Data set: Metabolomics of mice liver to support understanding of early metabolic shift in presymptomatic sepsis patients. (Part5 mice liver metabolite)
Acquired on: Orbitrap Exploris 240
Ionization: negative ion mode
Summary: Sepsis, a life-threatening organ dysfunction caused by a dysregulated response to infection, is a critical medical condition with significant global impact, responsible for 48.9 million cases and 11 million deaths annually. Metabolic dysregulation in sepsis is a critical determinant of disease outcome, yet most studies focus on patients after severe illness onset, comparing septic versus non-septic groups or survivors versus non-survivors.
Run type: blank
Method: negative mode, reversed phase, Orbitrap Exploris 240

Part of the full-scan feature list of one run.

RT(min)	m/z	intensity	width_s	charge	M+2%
13.01	464.163	1.1e5	7	1	36
13.03	454.135	1.2e5	7	-	-
13.05	219.951	1.3e5	26	-	-
13.10	100.934	6.4e6	3	-	-
13.10	144.923	2.1e6	3	-	-
13.10	101.934	6.3e5	3	-	-
13.10	200.859	5.5e5	3	-	-
13.10	99.926	4.8e5	3	-	-
13.10	115.921	4.2e5	3	-	-
13.10	116.929	3.9e5	3	-	-
13.10	212.911	3.0e5	3	-	-
13.10	98.939	2.9e5	3	-	-
13.10	183.856	2.7e5	3	-	-
13.10	134.895	2.6e5	3	-	-
13.10	145.924	2.5e5	3	-	-
13.10	163.897	2.0e5	3	-	-
13.10	130.937	1.9e5	4	-	-
13.10	500.784	1.7e5	3	-	-
13.10	312.836	1.6e5	4	-	-
13.10	241.914	1.6e5	3	-	-
13.10	83.931	1.6e5	3	-	-
13.10	102.932	1.5e5	3	-	-
13.10	121.905	1.3e5	3	-	-
13.10	201.866	1.3e5	4	-	-
13.10	235.827	1.3e5	3	-	-
13.10	412.192	1.2e5	5	-	-
13.10	259.872	1.2e5	4	-	-
13.20	100.934	6.5e6	3	-	-
13.20	144.923	2.2e6	3	-	-
13.20	200.859	9.1e5	3	-	-
13.20	101.934	7.1e5	3	-	-
13.20	115.921	4.4e5	3	-	-
13.20	212.911	3.6e5	3	-	-
13.20	98.939	3.4e5	3	-	-
13.20	145.924	2.8e5	3	-	-
13.20	183.856	2.7e5	3	-	-
13.20	199.851	1.9e5	3	-	-
13.20	201.867	1.2e5	4	-	-
13.29	112.986	2.6e6	26	-	-
13.37	125.873	1.6e6	41	-	-
13.37	223.902	1.4e5	35	-	-
13.38	145.931	8.4e6	3	1	1
13.38	135.902	4.0e6	42	-	-
13.38	352.854	1.2e6	3	-	-
13.38	338.874	3.8e5	3	-	-
13.38	529.802	3.8e5	3	-	-
13.38	123.902	3.1e5	335	-	-
13.38	219.952	2.8e5	3	-	-
13.38	133.907	2.3e5	164	-	-
13.38	222.951	2.3e5	3	-	-
13.38	561.865	2.2e5	3	-	-
13.38	200.859	2.1e5	3	-	-
13.38	515.823	1.9e5	3	-	-
13.38	498.784	1.6e5	3	-	-
13.38	350.858	1.6e5	3	-	-
13.38	88.933	1.4e5	3	-	-
13.38	106.944	1.2e5	5	-	-
13.38	175.962	1.2e5	5	-	-
13.38	500.785	1.2e5	7	-	-
13.38	163.978	1.1e5	4	-	-
13.42	223.901	1.2e5	3	-	-
13.46	223.901	1.4e5	7	-	-
13.71	135.902	3.0e6	65	-	-
13.71	223.901	1.4e5	17	-	-
13.78	145.931	3.4e6	12	-	-
13.88	68.996	1.2e6	3	-	-
13.88	102.949	3.9e5	285	-	-
13.95	200.859	1.4e5	4	-	-
13.97	68.996	1.2e6	9	-	-
14.18	145.931	3.4e6	20	-	-
14.19	125.873	1.5e6	59	-	-
14.23	68.996	1.3e6	10	-	-
14.28	200.859	1.8e5	3	-	-
14.32	102.949	3.7e5	49	-	-
14.42	68.996	1.6e6	28	-	-
14.43	412.192	9.6e5	11	1	5
14.43	474.193	4.0e5	12	-	-
14.43	425.170	2.5e5	11	1	-
14.43	383.190	2.1e5	10	-	-
14.43	450.184	1.5e5	13	-	-
14.43	402.163	1.5e5	11	-	-
14.46	464.164	2.3e5	14	-	-
14.47	460.213	1.8e5	12	-	-
14.47	454.135	1.6e5	14	-	-
14.55	133.907	2.0e5	5	-	-
14.58	125.873	1.5e6	3	-	-
14.61	125.873	1.7e6	4	-	-
14.70	135.902	3.1e6	20	-	-
14.70	200.859	6.0e5	3	-	-
14.70	212.911	2.8e5	3	-	-
14.70	199.851	1.9e5	3	-	-
14.78	125.873	1.5e6	14	-	-
14.78	223.902	1.4e5	64	-	-
14.87	68.996	1.2e6	15	-	-
